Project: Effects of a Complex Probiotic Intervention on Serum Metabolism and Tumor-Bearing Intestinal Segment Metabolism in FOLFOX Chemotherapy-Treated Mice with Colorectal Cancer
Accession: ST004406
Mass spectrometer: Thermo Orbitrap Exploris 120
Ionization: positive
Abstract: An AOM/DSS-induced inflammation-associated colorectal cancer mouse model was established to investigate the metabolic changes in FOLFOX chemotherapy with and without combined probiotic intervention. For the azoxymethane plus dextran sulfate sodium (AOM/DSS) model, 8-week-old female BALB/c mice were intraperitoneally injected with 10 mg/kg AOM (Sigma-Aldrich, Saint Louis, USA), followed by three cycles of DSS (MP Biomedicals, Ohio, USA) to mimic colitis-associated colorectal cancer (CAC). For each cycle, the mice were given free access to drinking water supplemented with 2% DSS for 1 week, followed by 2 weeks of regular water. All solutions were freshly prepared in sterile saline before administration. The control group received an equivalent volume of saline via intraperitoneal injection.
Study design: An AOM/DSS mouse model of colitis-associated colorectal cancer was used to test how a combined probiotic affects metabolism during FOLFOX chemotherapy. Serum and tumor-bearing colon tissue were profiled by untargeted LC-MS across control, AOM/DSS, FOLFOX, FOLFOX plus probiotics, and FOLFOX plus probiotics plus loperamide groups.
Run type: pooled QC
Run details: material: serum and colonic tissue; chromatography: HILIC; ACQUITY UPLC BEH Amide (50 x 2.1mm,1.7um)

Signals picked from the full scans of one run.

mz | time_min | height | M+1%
74.099 | 0.19 | 1.9e5 | -
668.076 | 0.20 | 2.2e6 | 47
74.100 | 0.20 | 1.6e5 | -
163.050 | 0.20 | 1.2e5 | -
99.092 | 0.21 | 2.8e5 | -
527.258 | 0.22 | 2.3e5 | -
576.466 | 0.26 | 3.0e6 | -
684.204 | 0.26 | 2.8e6 | 65
308.026 | 0.26 | 2.7e6 | -
707.170 | 0.26 | 2.7e6 | -
300.062 | 0.26 | 2.2e6 | -
942.754 | 0.26 | 1.8e6 | -
339.290 | 0.27 | 3.4e6 | -
337.274 | 0.27 | 3.3e6 | -
870.755 | 0.27 | 3.1e6 | 54
918.755 | 0.27 | 3.1e6 | 71
604.461 | 0.27 | 3.0e6 | -
281.052 | 0.27 | 2.9e6 | -
970.783 | 0.27 | 2.8e6 | 53
992.770 | 0.27 | 2.7e6 | 58
225.043 | 0.27 | 2.6e6 | -
322.078 | 0.27 | 2.5e6 | -
706.540 | 0.27 | 2.2e6 | -
730.540 | 0.27 | 2.0e6 | -
367.336 | 0.27 | 2.0e6 | -
812.655 | 0.27 | 1.9e6 | -
672.343 | 0.27 | 1.8e6 | -
73.046 | 0.27 | 1.6e6 | -
618.478 | 0.27 | 1.0e6 | -
672.523 | 0.27 | 7.6e5 | -
326.254 | 0.30 | 1.9e6 | -
540.447 | 0.30 | 6.7e5 | -
746.569 | 0.31 | 3.5e6 | 51
748.528 | 0.31 | 3.4e6 | 46
759.482 | 0.31 | 3.3e6 | 68
770.566 | 0.31 | 3.1e6 | 52
760.674 | 0.31 | 3.0e6 | -
822.595 | 0.31 | 3.0e6 | 37
745.594 | 0.31 | 2.3e6 | -
750.542 | 0.31 | 2.1e6 | 53
362.327 | 0.31 | 1.8e6 | -
787.529 | 0.31 | 1.7e6 | -
724.526 | 0.31 | 1.7e6 | -
792.551 | 0.31 | 1.7e6 | -
84.733 | 0.31 | 1.5e6 | -
85.843 | 0.31 | 1.5e6 | -
189.645 | 0.31 | 1.2e6 | -
840.641 | 0.31 | 1.1e6 | -
764.523 | 0.31 | 1.1e6 | -
828.609 | 0.31 | 1.0e6 | 83
850.667 | 0.31 | 9.1e5 | -
196.652 | 0.31 | 7.5e5 | -
766.536 | 0.31 | 4.3e5 | -
775.606 | 0.32 | 3.4e6 | -
752.559 | 0.32 | 2.4e6 | -
821.530 | 0.32 | 1.9e6 | -
824.659 | 0.32 | 1.6e6 | -
90.065 | 0.32 | 1.6e6 | -
754.574 | 0.32 | 1.6e6 | -
848.656 | 0.32 | 1.5e6 | 66
768.553 | 0.32 | 1.5e6 | 79
90.291 | 0.32 | 1.4e6 | -
81.619 | 0.32 | 1.2e6 | -
87.736 | 0.32 | 1.1e6 | -
862.629 | 0.32 | 1.0e6 | -
720.590 | 0.32 | 9.0e5 | -
850.566 | 0.32 | 7.8e5 | -
90.403 | 0.32 | 7.6e5 | -
88.958 | 0.32 | 5.5e5 | -
866.659 | 0.32 | 4.8e5 | -
798.538 | 0.33 | 3.2e6 | -
848.557 | 0.33 | 2.3e6 | -
803.601 | 0.33 | 2.1e6 | 66
778.574 | 0.33 | 1.7e6 | 58
89.738 | 0.33 | 6.5e5 | -
689.559 | 0.35 | 3.3e6 | 43
785.652 | 0.35 | 3.1e6 | -
757.623 | 0.35 | 2.0e6 | -
78.287 | 0.35 | 1.6e6 | -
727.575 | 0.35 | 1.6e6 | -
799.671 | 0.35 | 1.5e6 | -
741.531 | 0.35 | 1.3e6 | -
717.592 | 0.35 | 1.1e6 | -
833.651 | 0.35 | 1.0e6 | -
426.358 | 0.35 | 1.0e6 | -
835.659 | 0.35 | 9.5e5 | -
199.001 | 0.35 | 9.0e5 | -
874.786 | 0.35 | 8.9e5 | 39
675.544 | 0.35 | 8.8e5 | -
900.800 | 0.35 | 7.4e5 | -
781.628 | 0.35 | 7.3e5 | -
140.002 | 0.35 | 5.8e5 | -
90.410 | 0.35 | 5.7e5 | -
284.331 | 0.35 | 5.5e5 | -
428.374 | 0.35 | 4.7e5 | -
77.951 | 0.35 | 3.6e5 | -
743.542 | 0.35 | 3.5e5 | -
725.560 | 0.36 | 2.1e6 | 43
83.060 | 0.36 | 8.1e5 | -
898.786 | 0.36 | 7.0e5 | -
259.152 | 0.36 | 6.4e5 | -
172.133 | 0.37 | 1.7e6 | -
295.211 | 0.37 | 8.1e5 | -
90.091 | 0.37 | 6.3e5 | -
109.101 | 0.37 | 2.4e5 | -
237.170 | 0.38 | 2.7e6 | 12
99.092 | 0.38 | 8.6e5 | -
347.222 | 0.38 | 6.1e5 | -
99.055 | 0.38 | 4.0e5 | -
526.432 | 0.38 | 3.9e5 | -
193.143 | 0.38 | 3.9e5 | -
684.203 | 0.38 | 3.6e5 | -
349.201 | 0.38 | 3.2e5 | -
106.065 | 0.38 | 3.2e5 | -
356.264 | 0.38 | 2.7e5 | -
231.105 | 0.38 | 2.5e5 | -
281.196 | 0.39 | 2.4e6 | -
346.168 | 0.39 | 2.3e6 | -
137.071 | 0.39 | 2.0e6 | -
381.311 | 0.39 | 1.4e6 | -
316.145 | 0.39 | 1.1e6 | -
466.353 | 0.39 | 1.0e6 | -
114.066 | 0.39 | 9.1e5 | -
298.223 | 0.39 | 8.7e5 | -
166.050 | 0.39 | 6.5e5 | -
314.129 | 0.39 | 5.5e5 | -
132.102 | 0.39 | 4.4e5 | -
132.044 | 0.39 | 4.1e5 | -
610.184 | 0.39 | 4.0e5 | -
658.511 | 0.39 | 3.3e5 | -
584.474 | 0.39 | 2.7e5 | -
685.204 | 0.39 | 2.6e5 | -
147.102 | 0.39 | 1.8e5 | -
364.285 | 0.40 | 3.0e6 | -
345.243 | 0.40 | 2.6e6 | -
321.243 | 0.40 | 2.6e6 | -
117.102 | 0.40 | 2.4e6 | -
255.065 | 0.40 | 2.3e6 | -
88.076 | 0.40 | 1.7e6 | -
165.091 | 0.40 | 1.7e6 | -
283.206 | 0.40 | 1.6e6 | -
157.076 | 0.40 | 1.3e6 | -
146.060 | 0.40 | 1.1e6 | -
347.258 | 0.40 | 1.0e6 | -
245.136 | 0.40 | 9.7e5 | -
114.091 | 0.40 | 8.8e5 | -
159.092 | 0.40 | 7.9e5 | -
179.128 | 0.40 | 7.7e5 | -
342.248 | 0.40 | 5.9e5 | -
270.191 | 0.40 | 5.0e5 | -
103.075 | 0.40 | 4.2e5 | -
614.484 | 0.40 | 3.9e5 | -
570.458 | 0.40 | 3.7e5 | -
148.039 | 0.40 | 3.3e5 | -
628.500 | 0.40 | 2.8e5 | -
189.066 | 0.40 | 2.7e5 | -
433.331 | 0.40 | 2.6e5 | -
482.405 | 0.40 | 2.6e5 | -
369.351 | 0.40 | 1.9e5 | -
267.180 | 0.41 | 2.7e6 | -
108.056 | 0.41 | 2.5e6 | -
740.523 | 0.41 | 2.3e6 | -
317.211 | 0.41 | 2.2e6 | 22
189.148 | 0.41 | 1.7e6 | -
172.063 | 0.41 | 1.7e6 | -
315.161 | 0.41 | 1.6e6 | -
220.108 | 0.41 | 1.4e6 | -
277.216 | 0.41 | 1.4e6 | -
172.087 | 0.41 | 1.3e6 | -
295.227 | 0.41 | 1.2e6 | -
768.553 | 0.41 | 1.1e6 | -
742.536 | 0.41 | 1.1e6 | -
219.076 | 0.41 | 1.0e6 | -
125.071 | 0.41 | 9.6e5 | -
335.222 | 0.41 | 8.4e5 | -
299.201 | 0.41 | 8.0e5 | -
149.071 | 0.41 | 3.6e5 | -
221.092 | 0.42 | 2.9e6 | -
174.149 | 0.42 | 2.9e6 | -
902.575 | 0.42 | 2.4e6 | 52
359.150 | 0.42 | 1.6e6 | -
279.232 | 0.42 | 1.2e6 | -
165.112 | 0.42 | 8.0e5 | -
332.316 | 0.42 | 7.5e5 | -
185.071 | 0.42 | 5.5e5 | -
237.148 | 0.42 | 4.9e5 | -
102.128 | 0.43 | 3.3e6 | -
354.264 | 0.43 | 2.8e6 | -
359.219 | 0.43 | 1.9e6 | -
86.096 | 0.43 | 1.7e6 | -
253.165 | 0.43 | 1.1e6 | -
325.145 | 0.43 | 1.1e6 | -
382.295 | 0.43 | 9.2e5 | -
833.653 | 0.43 | 7.5e5 | -
233.092 | 0.43 | 6.5e5 | -
329.140 | 0.43 | 4.5e5 | -
874.545 | 0.43 | 3.6e5 | -
97.076 | 0.43 | 3.2e5 | -
176.071 | 0.43 | 2.8e5 | -
78.175 | 0.45 | 2.7e6 | -
281.175 | 0.45 | 2.4e6 | -
860.586 | 0.45 | 2.2e6 | -
858.572 | 0.45 | 1.9e6 | -
792.552 | 0.45 | 1.3e6 | -
207.076 | 0.45 | 6.8e5 | -
794.565 | 0.45 | 5.8e5 | -
145.076 | 0.45 | 4.4e5 | -
745.627 | 0.45 | 4.2e5 | -
144.982 | 0.45 | 2.4e5 | -
218.092 | 0.46 | 3.3e6 | 12
240.181 | 0.46 | 2.5e6 | -
87.512 | 0.46 | 2.1e6 | -
89.060 | 0.46 | 1.3e6 | -
212.149 | 0.46 | 9.6e5 | -
233.079 | 0.46 | 9.4e5 | -
133.086 | 0.46 | 8.8e5 | -
717.592 | 0.46 | 8.0e5 | 38
170.071 | 0.46 | 7.0e5 | -
581.239 | 0.46 | 6.9e5 | -
168.123 | 0.46 | 4.6e5 | -
801.681 | 0.46 | 3.5e5 | -
89.738 | 0.46 | 3.3e5 | -
177.112 | 0.46 | 2.8e5 | -
448.342 | 0.46 | 2.7e5 | -
77.951 | 0.46 | 2.6e5 | -
256.175 | 0.47 | 3.3e6 | -
689.560 | 0.47 | 3.0e6 | 48
785.654 | 0.47 | 2.8e6 | -
261.131 | 0.47 | 2.2e6 | -
90.067 | 0.47 | 2.0e6 | -
284.207 | 0.47 | 1.6e6 | -
725.559 | 0.47 | 1.4e6 | -
78.287 | 0.47 | 1.2e6 | -
799.670 | 0.47 | 1.2e6 | -
277.105 | 0.47 | 1.1e6 | -
426.358 | 0.47 | 1.0e6 | 27
92.734 | 0.47 | 9.0e5 | -
173.078 | 0.47 | 7.4e5 | -
193.122 | 0.47 | 5.7e5 | -
279.159 | 0.47 | 4.9e5 | -
118.086 | 0.47 | 4.8e5 | -
428.374 | 0.47 | 2.9e5 | -
74.060 | 0.47 | 2.0e5 | -
836.669 | 0.47 | 1.9e5 | -
800.545 | 0.47 | 1.8e5 | -
299.149 | 0.48 | 3.5e6 | -
321.131 | 0.48 | 2.3e6 | -
165.076 | 0.48 | 1.7e6 | -
89.619 | 0.48 | 1.7e6 | -
757.623 | 0.48 | 1.3e6 | -
306.264 | 0.48 | 1.3e6 | -
337.105 | 0.48 | 1.1e6 | -
305.157 | 0.48 | 1.0e6 | -
675.544 | 0.48 | 9.0e5 | 37
135.080 | 0.48 | 9.0e5 | -
337.235 | 0.48 | 8.8e5 | -
279.232 | 0.48 | 8.2e5 | -
331.155 | 0.48 | 6.0e5 | -
728.562 | 0.48 | 5.8e5 | -
226.159 | 0.48 | 4.3e5 | -
297.242 | 0.48 | 4.0e5 | -
784.636 | 0.48 | 4.0e5 | -
424.342 | 0.48 | 3.4e5 | -
90.186 | 0.48 | 2.9e5 | -
81.290 | 0.48 | 2.6e5 | -
829.686 | 0.48 | 2.6e5 | -
90.521 | 0.48 | 2.4e5 | -
494.405 | 0.49 | 2.2e6 | -
280.263 | 0.49 | 1.2e6 | -
398.290 | 0.49 | 1.1e6 | -
298.274 | 0.49 | 1.1e6 | -
786.526 | 0.49 | 9.5e5 | 44
758.499 | 0.49 | 8.4e5 | -
349.183 | 0.49 | 7.0e5 | -
245.059 | 0.49 | 6.1e5 | -
370.259 | 0.49 | 5.9e5 | -
372.259 | 0.49 | 5.7e5 | -
760.512 | 0.49 | 3.9e5 | -
78.399 | 0.49 | 1.9e5 | -
718.582 | 0.50 | 1.2e6 | -
758.480 | 0.50 | 8.8e5 | 38
825.560 | 0.50 | 8.2e5 | -
365.157 | 0.50 | 8.0e5 | -
365.232 | 0.50 | 7.7e5 | -
185.128 | 0.50 | 6.3e5 | -
760.493 | 0.50 | 5.3e5 | -
149.023 | 0.50 | 4.0e5 | -
714.552 | 0.50 | 2.3e5 | -
111.055 | 0.51 | 3.1e6 | -
371.228 | 0.51 | 2.3e6 | 21
538.431 | 0.51 | 1.1e6 | -
409.184 | 0.51 | 1.1e6 | -
792.551 | 0.51 | 9.7e5 | -
188.967 | 0.51 | 6.5e5 | -
251.128 | 0.51 | 6.5e5 | -
130.086 | 0.51 | 6.5e5 | -
393.210 | 0.51 | 5.9e5 | -
227.175 | 0.51 | 3.9e5 | -
181.028 | 0.51 | 3.3e5 | -
759.623 | 0.51 | 2.7e5 | -
81.619 | 0.51 | 2.1e5 | -
86.952 | 0.52 | 3.2e6 | -
84.397 | 0.52 | 2.5e6 | -
900.684 | 0.52 | 1.7e6 | -
716.566 | 0.52 | 1.3e6 | -
86.060 | 0.52 | 1.2e6 | -
453.210 | 0.52 | 1.0e6 | -
171.149 | 0.52 | 8.1e5 | -
415.254 | 0.52 | 7.2e5 | -
140.002 | 0.52 | 6.8e5 | -
437.236 | 0.52 | 6.7e5 | -
764.522 | 0.52 | 4.5e5 | -
122.071 | 0.52 | 3.8e5 | -
165.051 | 0.52 | 3.3e5 | -
608.465 | 0.52 | 2.4e5 | -
84.733 | 0.52 | 2.2e5 | -
902.699 | 0.53 | 2.5e6 | -
92.510 | 0.53 | 1.3e6 | -
894.693 | 0.53 | 1.3e6 | -
866.661 | 0.54 | 2.2e6 | 71
90.957 | 0.54 | 1.8e6 | -
87.842 | 0.54 | 1.8e6 | -
497.236 | 0.54 | 1.1e6 | -
774.542 | 0.55 | 3.2e6 | 66
85.175 | 0.55 | 2.3e6 | -
564.359 | 0.55 | 2.0e6 | -
764.561 | 0.55 | 1.7e6 | -
88.290 | 0.55 | 1.6e6 | -
90.064 | 0.55 | 1.6e6 | -
92.286 | 0.55 | 1.1e6 | -
88.066 | 0.55 | 9.8e5 | -
811.524 | 0.57 | 2.9e6 | -
87.176 | 0.57 | 1.6e6 | -
201.645 | 0.57 | 1.2e6 | -
202.652 | 0.57 | 1.2e6 | -
820.076 | 0.57 | 1.1e6 | -
90.403 | 0.58 | 2.2e6 | -
84.621 | 0.58 | 2.0e6 | -
88.510 | 0.58 | 1.6e6 | -
195.645 | 0.58 | 1.2e6 | -
89.395 | 0.58 | 1.2e6 | -
608.387 | 0.58 | 9.9e5 | -
87.625 | 0.59 | 2.5e6 | -
773.625 | 0.59 | 2.4e6 | -
87.736 | 0.59 | 2.3e6 | -
88.958 | 0.59 | 1.3e6 | -
775.642 | 0.59 | 1.1e6 | -
302.305 | 0.59 | 1.0e6 | -
196.652 | 0.60 | 1.2e6 | -
85.843 | 0.61 | 3.0e6 | -
87.398 | 0.61 | 2.3e6 | -
86.728 | 0.61 | 2.0e6 | -
828.613 | 0.61 | 1.6e6 | -
85.955 | 0.61 | 1.4e6 | -
193.098 | 0.61 | 1.1e6 | -
754.536 | 0.61 | 8.0e5 | -
718.575 | 0.62 | 2.4e6 | 60
730.575 | 0.62 | 2.3e6 | -
189.645 | 0.62 | 2.2e6 | -
784.078 | 0.62 | 2.1e6 | -
766.535 | 0.62 | 1.9e6 | -
84.062 | 0.62 | 1.8e6 | -
189.767 | 0.62 | 1.5e6 | -
87.510 | 0.62 | 1.3e6 | -
190.019 | 0.62 | 1.1e6 | -
189.894 | 0.62 | 1.1e6 | -
81.395 | 0.62 | 1.1e6 | -
88.503 | 0.62 | 9.6e5 | -
86.840 | 0.62 | 9.4e5 | -
190.143 | 0.62 | 8.0e5 | -
81.731 | 0.63 | 3.0e6 | -
771.064 | 0.63 | 2.5e6 | -
700.527 | 0.63 | 1.8e6 | -
728.561 | 0.63 | 1.5e6 | -
726.540 | 0.63 | 1.4e6 | -
755.543 | 0.63 | 1.3e6 | -
778.540 | 0.63 | 1.1e6 | -
74.060 | 0.63 | 7.8e5 | -
81.842 | 0.63 | 7.3e5 | -
757.591 | 0.63 | 6.9e5 | -
740.518 | 0.65 | 1.4e6 | -
778.049 | 0.65 | 1.0e6 | -
791.562 | 0.65 | 6.5e5 | -
428.778 | 0.65 | 6.4e5 | 87
399.263 | 0.65 | 3.5e5 | -
750.602 | 0.66 | 3.1e6 | 41
716.524 | 0.66 | 2.8e6 | 48
86.060 | 0.66 | 2.8e6 | -
718.537 | 0.66 | 1.6e6 | 44
398.762 | 0.66 | 1.6e6 | -
742.535 | 0.66 | 1.1e6 | -
270.316 | 0.66 | 8.8e5 | -
90.091 | 0.66 | 7.0e5 | -
366.336 | 0.66 | 5.5e5 | -
450.805 | 0.66 | 4.5e5 | -
150.058 | 0.68 | 1.7e6 | -
266.186 | 0.68 | 1.4e6 | -
822.605 | 0.68 | 1.3e6 | 57
529.529 | 0.68 | 1.2e6 | 35
803.598 | 0.68 | 1.2e6 | -
